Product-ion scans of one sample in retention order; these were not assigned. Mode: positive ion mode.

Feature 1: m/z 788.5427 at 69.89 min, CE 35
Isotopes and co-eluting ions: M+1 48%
[
(367.221,6)
(494.905,3)
(523.220,3)
(603.640,19)
(604.702,33)
(605.659,100)
(621.336,4)
(641.427,3)
(653.826,3)
(687.052,2)
(703.630,4)
(763.045,13)
(770.194,4)
(772.773,2)
]

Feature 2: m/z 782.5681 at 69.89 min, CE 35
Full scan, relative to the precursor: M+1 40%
[
(368.255,9)
(375.691,12)
(417.398,15)
(641.592,12)
(663.200,23)
(681.202,47)
(726.516,21)
(729.747,11)
(736.192,24)
(744.508,20)
(747.226,31)
(750.021,8)
(764.398,100)
(766.727,56)
]

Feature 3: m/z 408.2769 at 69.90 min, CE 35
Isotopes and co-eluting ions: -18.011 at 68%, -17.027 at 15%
[
(211.234,20)
(225.262,20)
(240.944,32)
(269.291,21)
(319.256,23)
(323.307,28)
(332.407,29)
(334.967,22)
(355.266,69)
(359.168,69)
(363.193,41)
(372.788,32)
(390.371,100)
(391.255,71)
]

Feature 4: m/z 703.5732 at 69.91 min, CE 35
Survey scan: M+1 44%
[
(418.304,7)
(448.418,9)
(469.128,12)
(471.914,9)
(508.925,8)
(564.521,5)
(585.653,7)
(617.748,8)
(645.473,8)
(667.132,12)
(668.909,7)
(676.580,14)
(686.460,100)
(687.563,98)
]

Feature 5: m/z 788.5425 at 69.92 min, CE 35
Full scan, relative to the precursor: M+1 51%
[
(577.340,1)
(603.535,48)
(604.571,100)
(709.381,1)
(727.966,1)
(762.000,1)
(771.478,3)
(775.231,2)
]

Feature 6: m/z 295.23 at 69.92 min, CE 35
[
(171.003,2)
(202.094,2)
(207.176,1)
(211.076,2)
(225.110,4)
(237.143,2)
(241.004,2)
(253.239,2)
(259.187,8)
(265.273,2)
(267.267,5)
(277.209,100)
(277.928,2)
(285.845,4)
]

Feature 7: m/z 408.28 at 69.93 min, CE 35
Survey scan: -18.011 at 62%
[
(123.148,5)
(206.080,8)
(243.098,11)
(255.281,6)
(265.245,10)
(285.165,11)
(322.216,9)
(323.266,33)
(341.317,31)
(359.224,15)
(372.936,15)
(390.246,100)
(391.264,17)
(399.315,23)
]

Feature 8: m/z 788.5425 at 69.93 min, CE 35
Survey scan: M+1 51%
[
(348.288,10)
(452.315,5)
(508.100,6)
(518.390,5)
(603.655,28)
(604.625,26)
(605.551,100)
(675.525,10)
(691.345,15)
(731.586,14)
(752.761,5)
(754.050,5)
(772.581,7)
]

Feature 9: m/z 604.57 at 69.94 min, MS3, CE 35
[
(179.134,23)
(263.314,33)
(266.294,26)
(267.206,26)
(268.046,55)
(319.324,100)
(340.639,43)
]

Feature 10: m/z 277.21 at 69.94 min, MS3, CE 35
[
(121.093,16)
(135.005,24)
(147.126,11)
(149.005,33)
(163.165,24)
(174.946,11)
(187.175,18)
(201.491,15)
(207.104,13)
(221.238,37)
(231.170,15)
(235.160,25)
(241.089,17)
(259.288,100)
]

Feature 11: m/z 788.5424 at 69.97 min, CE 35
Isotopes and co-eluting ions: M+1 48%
[
(339.314,1)
(526.197,2)
(603.444,39)
(604.540,100)
(691.704,2)
(751.456,3)
(752.564,2)
(765.591,1)
(771.385,3)
]

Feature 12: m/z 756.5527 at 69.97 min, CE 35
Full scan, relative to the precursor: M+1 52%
[
(349.268,28)
(402.225,13)
(410.192,20)
(457.968,11)
(501.265,13)
(518.655,77)
(573.249,30)
(577.635,24)
(668.148,30)
(674.421,47)
(730.539,100)
(739.443,55)
(741.118,41)
(746.936,74)
]

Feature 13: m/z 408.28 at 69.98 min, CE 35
[
(135.028,9)
(227.003,9)
(246.282,8)
(337.296,15)
(341.208,31)
(348.277,7)
(355.144,11)
(363.140,12)
(365.113,14)
(385.800,8)
(390.230,100)
(390.988,51)
(398.981,9)
(399.724,10)
]

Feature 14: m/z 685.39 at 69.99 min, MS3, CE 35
[
(502.468,35)
(626.378,100)
(667.386,7)
]

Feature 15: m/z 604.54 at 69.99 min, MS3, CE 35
[
(204.979,67)
(247.203,28)
(248.597,27)
(264.678,30)
(265.392,100)
(342.303,59)
(392.736,32)
(512.528,27)
]

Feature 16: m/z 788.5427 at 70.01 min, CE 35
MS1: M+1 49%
[
(309.382,1)
(326.011,1)
(397.198,1)
(603.568,8)
(604.607,100)
(656.358,1)
(666.816,5)
(690.660,5)
(729.685,1)
(742.578,1)
(752.345,2)
(770.198,1)
]

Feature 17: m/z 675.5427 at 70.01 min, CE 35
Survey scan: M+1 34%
[
(510.391,6)
(553.310,3)
(657.516,100)
(658.334,9)
]

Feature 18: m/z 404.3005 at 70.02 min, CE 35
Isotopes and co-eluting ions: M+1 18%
[
(137.183,2)
(146.980,7)
(175.222,2)
(242.215,2)
(315.012,2)
(326.384,8)
(337.162,48)
(340.946,5)
(355.158,100)
(359.268,2)
(369.148,33)
(372.913,8)
(375.362,5)
(386.396,41)
]

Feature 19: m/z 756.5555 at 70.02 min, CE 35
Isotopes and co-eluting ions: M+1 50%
[
(283.054,26)
(423.164,51)
(451.947,38)
(463.221,38)
(494.440,38)
(500.208,43)
(523.602,95)
(535.038,30)
(536.721,64)
(574.071,52)
(659.317,34)
(691.982,100)
(718.678,36)
(739.425,76)
]

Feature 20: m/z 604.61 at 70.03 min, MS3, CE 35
[
(265.222,100)
(270.062,62)
(319.569,25)
(340.512,32)
]

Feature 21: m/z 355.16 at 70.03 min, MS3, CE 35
[
(144.807,2)
(161.015,3)
(261.262,15)
(319.373,16)
(336.751,7)
(337.376,100)
]

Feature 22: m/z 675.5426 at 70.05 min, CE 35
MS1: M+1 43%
[
(329.859,13)
(367.305,8)
(427.356,6)
(473.366,12)
(532.451,8)
(536.594,10)
(566.690,10)
(581.183,6)
(587.793,7)
(598.720,13)
(599.358,8)
(639.745,9)
(657.435,100)
(664.629,31)
]

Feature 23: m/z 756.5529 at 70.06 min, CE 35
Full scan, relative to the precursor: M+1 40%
[
(292.237,23)
(349.155,12)
(478.471,50)
(500.482,33)
(514.113,39)
(553.503,18)
(577.579,37)
(619.423,12)
(671.728,19)
(683.800,13)
(732.513,57)
(737.870,100)
(738.649,31)
(742.573,17)
]

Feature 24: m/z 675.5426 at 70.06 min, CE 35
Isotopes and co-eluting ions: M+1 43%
[
(223.195,34)
(315.997,75)
(322.300,31)
(446.016,25)
(476.702,22)
(512.394,53)
(551.276,19)
(573.021,22)
(594.527,56)
(602.430,39)
(623.172,14)
(635.979,28)
(657.114,14)
(658.462,100)
]

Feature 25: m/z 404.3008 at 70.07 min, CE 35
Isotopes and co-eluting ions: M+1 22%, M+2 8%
[
(310.950,2)
(325.213,2)
(337.177,42)
(341.344,4)
(351.133,3)
(355.206,100)
(358.015,4)
(359.433,2)
(369.193,31)
(372.952,8)
(376.309,2)
(383.714,5)
(386.283,37)
(386.998,4)
]

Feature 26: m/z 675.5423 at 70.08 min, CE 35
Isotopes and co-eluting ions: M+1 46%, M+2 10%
[
(281.123,10)
(365.267,4)
(484.481,5)
(523.110,8)
(545.315,22)
(583.083,6)
(587.486,12)
(610.850,15)
(617.281,19)
(621.392,13)
(631.450,7)
(652.039,4)
(657.235,100)
(657.885,54)
]

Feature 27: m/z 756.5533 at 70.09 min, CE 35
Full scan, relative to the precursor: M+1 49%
[
(380.114,100)
(392.013,41)
(476.443,15)
(500.591,57)
(537.303,59)
(547.251,23)
(590.358,25)
(642.406,40)
(666.728,42)
(696.232,90)
(728.885,28)
(738.412,62)
]

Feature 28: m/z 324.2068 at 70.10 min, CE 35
[
(212.052,3)
(268.137,100)
(306.169,2)
]

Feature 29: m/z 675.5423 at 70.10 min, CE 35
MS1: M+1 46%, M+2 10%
[
(282.105,32)
(353.335,34)
(355.189,34)
(369.238,35)
(432.200,36)
(474.416,26)
(478.192,40)
(517.384,38)
(528.624,38)
(602.563,45)
(610.530,95)
(625.807,27)
(640.115,32)
(657.852,100)
]

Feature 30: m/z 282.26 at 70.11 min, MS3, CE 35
[
(93.029,2)
(95.018,4)
(96.756,3)
(107.149,3)
(109.144,3)
(120.998,5)
(135.065,3)
(149.070,3)
(210.512,4)
(211.128,10)
(247.239,5)
(252.362,68)
(264.268,100)
(265.212,21)
]

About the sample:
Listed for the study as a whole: food metagenome, blank sample
Acquired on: LTQ-FT (Thermo Fisher Scientific)
Run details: organism: food metagenome; food: Bread
Project: Untargeted metabolome analysis of foods using LC-MS (1)
Accession: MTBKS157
